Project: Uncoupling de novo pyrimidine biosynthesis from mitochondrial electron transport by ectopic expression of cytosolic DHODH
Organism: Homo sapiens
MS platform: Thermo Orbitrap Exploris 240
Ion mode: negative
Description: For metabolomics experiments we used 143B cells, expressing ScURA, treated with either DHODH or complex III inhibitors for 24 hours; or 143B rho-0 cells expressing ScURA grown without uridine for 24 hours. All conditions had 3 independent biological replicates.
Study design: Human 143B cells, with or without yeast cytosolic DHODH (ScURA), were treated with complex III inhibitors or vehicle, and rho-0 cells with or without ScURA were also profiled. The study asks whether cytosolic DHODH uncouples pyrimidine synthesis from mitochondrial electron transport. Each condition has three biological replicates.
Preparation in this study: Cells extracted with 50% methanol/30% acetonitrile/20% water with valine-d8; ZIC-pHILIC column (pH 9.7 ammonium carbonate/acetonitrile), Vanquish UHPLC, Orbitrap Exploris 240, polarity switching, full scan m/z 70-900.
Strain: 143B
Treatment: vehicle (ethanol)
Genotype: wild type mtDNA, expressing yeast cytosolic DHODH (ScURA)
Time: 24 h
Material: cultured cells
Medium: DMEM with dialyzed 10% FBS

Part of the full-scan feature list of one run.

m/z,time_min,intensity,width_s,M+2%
166.054,2.59,2.2e6,25,-
60.993,2.61,4.1e8,6,-
61.996,2.65,7.5e6,8,-
60.993,2.68,4.3e8,6,1
60.993,2.70,4.2e8,6,1
87.009,2.76,2.6e6,7,-
60.993,2.79,4.3e8,6,-
437.213,2.81,8.2e6,11,4
218.103,2.82,3.6e7,13,1
60.993,2.85,4.1e8,4,-
60.993,2.87,4.2e8,6,-
60.993,2.90,4.1e8,4,-
89.024,2.93,2.7e6,7,-
60.993,2.99,4.2e8,13,-
62.997,2.99,4.9e6,4,-
166.054,3.01,2.0e6,7,-
307.112,3.12,1.8e6,18,-
60.993,3.13,4.2e8,5,-
60.993,3.15,4.1e8,4,-
62.997,3.20,5.3e6,18,-
60.993,3.21,4.2e8,4,-
89.024,3.21,1.4e7,11,-
89.024,3.23,1.8e7,8,-
60.993,3.24,4.2e8,7,-
166.054,3.26,2.3e6,26,-
89.024,3.31,3.0e7,5,-
60.993,3.32,4.2e8,6,-
60.993,3.34,4.2e8,3,-
89.024,3.37,3.3e7,6,-
61.996,3.40,7.1e6,7,-
62.997,3.42,5.0e6,10,-
60.994,3.45,3.4e6,11,-
128.035,3.45,3.2e6,9,-
60.993,3.49,4.1e8,4,-
60.993,3.53,4.2e8,12,-
62.997,3.53,5.3e6,49,-
61.988,3.57,4.9e6,11,-
164.072,3.62,1.3e7,8,-
60.993,3.63,4.2e8,6,-
61.988,3.67,1.7e7,6,-
146.966,3.67,2.5e6,11,-
60.993,3.73,4.0e8,4,-
128.035,3.76,8.9e6,6,-
61.997,3.79,6.4e6,4,-
60.993,3.85,4.3e8,5,-
60.993,3.88,4.0e8,4,-
128.035,3.90,2.2e7,8,-
60.993,3.91,4.2e8,4,-
128.035,3.96,2.7e7,4,-
60.993,3.98,4.2e8,5,-
60.993,3.99,4.1e8,4,-
128.035,4.02,3.4e7,12,-
60.993,4.04,4.2e8,5,-
130.087,4.06,3.6e6,8,-
60.993,4.07,3.9e8,4,-
60.993,4.12,4.2e8,7,-
279.060,4.12,3.2e6,25,-
217.083,4.13,2.4e6,21,-
130.087,4.18,8.8e6,11,-
61.988,4.20,3.6e6,45,-
129.039,4.20,1.8e6,7,-
60.993,4.21,4.2e8,4,-
60.993,4.23,4.0e8,5,-
130.087,4.23,9.5e6,7,-
60.993,4.29,4.2e8,8,-
60.993,4.35,4.2e8,9,-
146.046,4.37,2.3e6,11,-
166.054,4.40,2.2e6,60,-
62.997,4.41,5.4e6,11,-
60.993,4.49,4.2e8,8,-
60.993,4.51,4.2e8,4,-
130.087,4.57,8.6e6,12,-
166.054,4.57,2.2e6,6,-
60.993,4.60,4.2e8,8,1
166.054,4.66,2.0e6,8,-
60.993,4.68,4.2e8,4,-
60.993,4.71,4.3e8,9,1
101.061,4.72,1.8e6,72,-
148.044,4.78,3.3e6,4,-
60.993,4.83,4.3e8,7,-
148.044,4.88,5.3e6,8,-
60.993,4.91,4.3e8,6,-
148.044,4.92,4.3e6,10,-
60.993,5.00,4.3e8,9,-
60.993,5.02,4.2e8,3,-
62.997,5.03,5.3e6,8,-
203.083,5.08,3.4e6,6,-
60.993,5.11,4.2e8,3,-
60.993,5.14,4.3e8,4,-
60.993,5.17,4.2e8,3,-
203.083,5.22,5.9e6,8,-
60.993,5.25,4.3e8,7,-
62.997,5.25,5.6e6,13,-
203.083,5.27,5.4e6,7,-
61.997,5.31,6.8e6,4,-
60.993,5.36,4.3e8,7,-
60.993,5.39,4.1e8,8,-
61.997,5.47,6.0e6,4,-
116.072,5.47,1.6e6,6,-
94.981,5.47,1.6e6,89,-
60.993,5.53,4.3e8,8,-
61.997,5.53,7.3e6,4,-
60.993,5.59,4.3e8,7,-
62.997,5.59,5.2e6,6,-
61.988,5.59,3.2e6,25,-
116.072,5.61,4.8e6,16,-
166.054,5.61,2.4e6,45,-
124.122,5.64,2.2e6,15,-
60.993,5.65,4.0e8,4,-
166.054,5.67,2.3e6,7,-
62.997,5.70,5.3e6,6,-
60.993,5.72,4.2e8,7,-
60.993,5.79,4.1e8,4,-
60.993,5.83,4.2e8,7,1
60.993,5.86,4.3e8,4,1
60.993,5.89,4.2e8,6,1
60.993,5.96,4.1e8,5,-
96.970,6.00,5.2e6,6,-
197.808,6.00,3.0e6,7,-
195.811,6.00,2.4e6,6,-
199.805,6.00,1.7e6,5,-
60.993,6.04,3.9e8,7,-
60.993,6.10,3.4e8,4,-
96.970,6.10,9.7e6,8,-
98.967,6.12,3.2e6,10,-
180.067,6.12,1.7e6,4,-
60.993,6.13,3.2e8,4,-
112.986,6.13,2.7e6,17,-
92.928,6.13,1.9e6,6,-
98.967,6.20,4.1e6,5,-
60.993,6.24,2.8e8,6,-
217.030,6.24,4.4e6,5,-
96.970,6.27,1.4e7,11,-
60.993,6.29,2.6e8,4,1
246.057,6.31,3.3e6,27,-
60.993,6.32,2.6e8,10,1
98.967,6.32,5.2e6,10,-
215.033,6.34,2.3e7,13,34
112.986,6.35,6.3e6,13,-
180.067,6.37,9.6e6,18,-
61.997,6.43,3.4e6,4,-
197.808,6.46,1.4e7,7,-
195.811,6.46,1.0e7,7,-
112.986,6.48,9.6e6,10,-
60.993,6.49,2.1e8,13,-
68.996,6.57,1.7e6,5,-
96.970,6.60,1.9e7,17,-
61.988,6.63,2.0e6,5,-
60.993,6.66,1.6e8,10,-
112.986,6.66,1.3e7,12,-
217.048,6.71,3.1e6,11,-
245.043,6.71,3.0e6,7,-
68.996,6.71,2.0e6,8,-
162.982,6.71,1.8e6,16,-
96.970,6.73,2.2e7,17,-
112.986,6.73,1.3e7,13,-
162.982,6.76,1.9e6,5,-
68.996,6.77,2.4e6,7,-
61.988,6.80,3.3e6,7,-
70.946,6.80,1.6e6,7,-
60.993,6.84,1.4e8,7,-
96.970,6.84,2.3e7,4,39
62.997,6.85,2.8e6,9,-
162.982,6.85,1.9e6,10,-
60.993,6.87,2.5e8,3,-
92.928,6.87,1.7e6,5,-
60.993,6.88,3.2e8,4,-
164.840,6.88,1.6e6,4,-
162.842,6.88,1.6e6,4,-
283.264,6.90,2.0e7,91,-
308.099,6.90,1.4e7,7,2
217.030,6.90,3.0e6,3,-
197.808,6.90,2.3e6,4,58
195.811,6.90,1.9e6,5,-
255.233,6.91,5.4e7,118,-
96.970,6.91,1.2e7,19,-
60.993,6.94,4.1e8,7,1
195.051,6.94,3.0e6,10,-
112.986,6.98,6.8e6,26,-
61.996,6.99,7.1e6,31,-
60.993,7.04,4.1e8,7,-
215.033,7.05,3.8e7,7,-
217.030,7.05,1.3e7,7,-
62.997,7.07,5.0e6,12,-
118.051,7.07,2.9e6,4,-
89.024,7.07,1.7e6,24,-
60.993,7.12,4.2e8,4,-
215.033,7.13,4.1e7,6,34
89.024,7.13,2.2e6,8,-
259.091,7.16,2.2e6,6,-
118.051,7.18,2.5e7,11,1
299.118,7.18,3.0e6,18,-
171.006,7.18,2.3e6,6,-
375.153,7.18,2.1e6,11,-
124.007,7.19,2.6e6,5,-
215.033,7.21,3.7e7,7,-
60.993,7.22,4.1e8,7,1
195.051,7.22,1.9e6,4,-
298.114,7.24,3.0e7,15,-
61.997,7.24,6.7e6,4,-
124.007,7.24,3.5e6,6,-
60.993,7.26,4.1e8,3,1
318.096,7.26,4.7e6,10,-
171.006,7.26,4.1e6,8,-
60.993,7.30,4.2e8,4,-
60.993,7.33,4.2e8,6,-
195.051,7.33,6.9e6,9,-
61.988,7.33,3.4e6,29,-
88.040,7.33,2.3e6,5,-
71.014,7.36,3.3e6,12,-
113.024,7.36,2.1e6,17,-
179.056,7.38,5.1e6,8,-
89.024,7.38,4.4e6,11,-
367.105,7.38,2.3e6,19,-
145.062,7.39,3.1e6,4,-
88.040,7.39,3.0e6,8,-
359.119,7.39,2.9e6,11,-
101.024,7.39,1.9e6,22,-
71.014,7.41,3.6e6,6,-
188.056,7.44,1.9e6,4,-
60.993,7.47,4.2e8,9,-
101.061,7.47,1.6e6,130,-
325.125,7.49,1.8e7,8,2
328.058,7.49,1.7e6,29,-
60.993,7.50,4.2e8,4,1
60.993,7.55,4.2e8,7,-
145.062,7.55,9.4e7,5,-
313.113,7.55,4.2e6,11,-
112.986,7.56,2.6e6,4,-
94.981,7.58,3.1e6,20,-
291.131,7.59,3.2e6,7,-
540.053,7.61,2.7e6,12,-
145.062,7.63,1.4e8,7,1
127.051,7.63,3.3e6,7,-
146.046,7.63,3.0e6,4,-
112.986,7.63,2.9e6,20,-
60.993,7.64,4.3e8,9,-
662.102,7.64,9.6e6,12,6
808.171,7.64,2.6e6,8,13
94.981,7.69,5.4e6,6,-
60.993,7.70,4.4e8,7,1
306.076,7.73,1.6e8,14,5
613.160,7.73,8.4e6,9,8
304.061,7.73,1.7e6,11,-
272.089,7.73,1.6e6,12,-
152.535,7.75,1.9e6,10,-
60.993,7.77,4.4e8,5,-
61.996,7.77,7.4e6,4,-
305.045,7.77,2.2e6,13,-
60.993,7.83,4.2e8,4,-
188.056,7.83,4.4e7,13,1
231.062,7.83,2.2e6,12,-
60.993,7.84,4.3e8,7,-
174.041,7.84,3.0e6,6,-
146.046,7.86,7.3e7,5,-
128.035,7.87,3.2e6,8,-
214.049,7.87,2.8e6,4,-
261.073,7.89,1.9e6,8,-
60.993,7.91,4.2e8,7,-
102.056,7.91,2.0e6,10,-
315.081,7.91,1.8e6,8,-
146.046,7.92,1.1e8,8,1
60.993,7.94,4.2e8,3,-
214.049,7.94,3.8e6,6,-
128.035,7.95,3.6e6,8,-
112.986,7.95,2.7e6,18,-
60.993,7.97,4.3e8,3,-
182.059,7.98,7.5e6,5,-
329.112,7.98,3.4e6,9,-
659.231,7.98,1.8e6,7,-
174.041,8.00,3.9e7,4,-
96.970,8.00,1.2e7,6,-
147.049,8.00,4.4e6,4,-
74.025,8.01,2.0e6,5,-
244.059,8.03,9.1e6,10,-
182.059,8.03,7.8e6,9,-
104.035,8.03,3.8e6,5,-
78.959,8.03,2.4e6,10,-
60.993,8.06,4.3e8,7,-
104.035,8.08,3.7e6,7,-
74.025,8.08,2.7e6,7,-
114.020,8.09,1.8e6,7,-
60.993,8.11,4.3e8,4,-
174.041,8.11,8.7e7,9,1
60.993,8.12,4.4e8,6,-
60.993,8.14,4.2e8,3,-
175.044,8.15,4.3e6,4,-
60.993,8.17,4.2e8,4,-
60.993,8.22,4.3e8,5,-
60.993,8.26,4.3e8,4,-
62.997,8.26,5.2e6,6,-
116.929,8.28,2.7e6,5,-
194.906,8.32,2.6e6,4,-
60.993,8.34,4.2e8,9,-
132.030,8.34,1.0e7,12,-
61.996,8.37,6.7e6,8,-
112.986,8.39,2.5e6,22,-
205.960,8.40,1.6e6,13,-
60.993,8.43,4.2e8,4,-
62.997,8.43,5.3e6,9,-
60.993,8.46,4.4e8,9,-
117.019,8.48,2.1e6,10,-
606.074,8.49,1.7e8,13,5
302.534,8.49,1.3e7,11,-
67.342,8.49,8.4e6,13,-
62.997,8.49,5.0e6,4,-
61.997,8.53,8.1e6,3,-
62.997,8.54,5.6e6,6,-
426.022,8.59,5.1e6,14,-
60.993,8.60,4.3e8,7,-
145.014,8.60,3.6e6,4,-
628.056,8.60,3.3e6,18,-
61.996,8.65,7.1e6,11,-
145.014,8.67,9.2e6,6,-
101.024,8.67,2.7e6,8,-
60.993,8.70,4.2e8,4,1
60.993,8.71,4.2e8,7,1
60.993,8.74,4.1e8,4,-
196.895,8.74,1.3e7,3,-
78.959,8.76,1.4e7,4,-
512.823,8.76,4.2e6,26,-
96.970,8.78,1.3e8,4,-
414.845,8.78,2.9e6,24,-
60.993,8.82,4.2e8,7,-
390.900,8.84,8.6e6,13,-
98.974,8.84,1.7e6,11,-
96.970,8.85,2.3e8,8,-
292.923,8.85,4.3e7,11,-
78.959,8.85,3.7e7,10,-
112.986,8.85,2.6e6,16,-
194.946,8.87,1.8e8,11,2
176.936,8.87,1.2e8,11,2
158.925,8.87,4.7e6,10,-
488.877,8.87,3.9e6,15,-
586.854,8.87,2.4e6,15,-
684.831,8.87,1.7e6,12,-
174.957,8.88,2.3e6,23,-
60.993,8.93,4.0e8,7,-
60.993,8.96,4.0e8,3,1
96.970,8.96,8.1e7,6,-
133.014,8.99,3.4e7,8,1
115.004,8.99,1.9e6,9,-
60.993,9.01,4.0e8,3,-
259.022,9.01,2.4e6,14,-
60.993,9.03,4.0e8,5,-
412.882,9.09,2.3e6,15,-
314.905,9.09,1.8e6,15,-
60.993,9.12,4.2e8,10,-
174.957,9.12,2.0e6,11,-
356.999,9.12,1.6e6,15,-
565.048,9.21,1.7e7,9,5
60.993,9.23,4.1e8,4,-
603.965,9.23,2.5e6,11,-
505.988,9.24,3.9e7,11,3
96.970,9.24,2.7e7,7,-
426.022,9.26,2.0e6,10,-
527.958,9.26,1.8e6,9,-
60.993,9.28,4.2e8,7,-
402.994,9.28,3.8e6,11,3
194.947,9.34,4.1e6,18,-
174.957,9.34,1.7e6,41,-
62.997,9.35,5.5e6,17,-
60.993,9.37,4.2e8,6,-
176.936,9.38,2.3e6,15,-
60.993,9.45,4.1e8,4,-
259.022,9.45,9.6e6,8,2
356.999,9.45,5.1e6,8,-
519.052,9.45,1.7e6,7,-
303.083,9.51,1.9e6,9,-
401.060,9.51,1.6e6,8,-
60.993,9.52,4.2e8,7,-
60.993,9.56,4.1e8,3,-
196.895,9.57,3.1e6,10,-
60.993,9.60,4.1e8,4,-
60.993,9.63,4.2e8,7,-
60.993,9.65,4.1e8,5,-
60.993,9.70,4.1e8,3,-
62.997,9.73,5.4e6,17,-
60.993,9.76,4.2e8,5,-
60.993,9.79,4.2e8,4,-
111.009,9.79,2.8e6,12,-
60.993,9.81,4.2e8,4,-
191.020,9.81,5.5e7,12,-
60.993,9.87,4.3e8,8,-
112.986,9.87,2.3e6,34,-
96.960,9.90,3.4e6,4,-
60.993,9.93,4.1e8,4,1
482.961,9.93,1.2e7,10,3
60.993,9.96,4.2e8,4,1
173.009,9.96,3.8e6,4,-
275.017,9.96,2.4e6,13,-
194.927,9.98,1.0e7,5,-
96.960,9.98,7.6e6,7,-
372.984,9.98,1.9e6,8,-
96.970,10.01,5.0e6,14,-
196.895,10.01,4.3e6,5,-
173.009,10.03,6.1e6,4,-
60.993,10.04,4.2e8,8,-
129.019,10.04,2.1e6,8,-
116.929,10.06,2.3e6,4,-
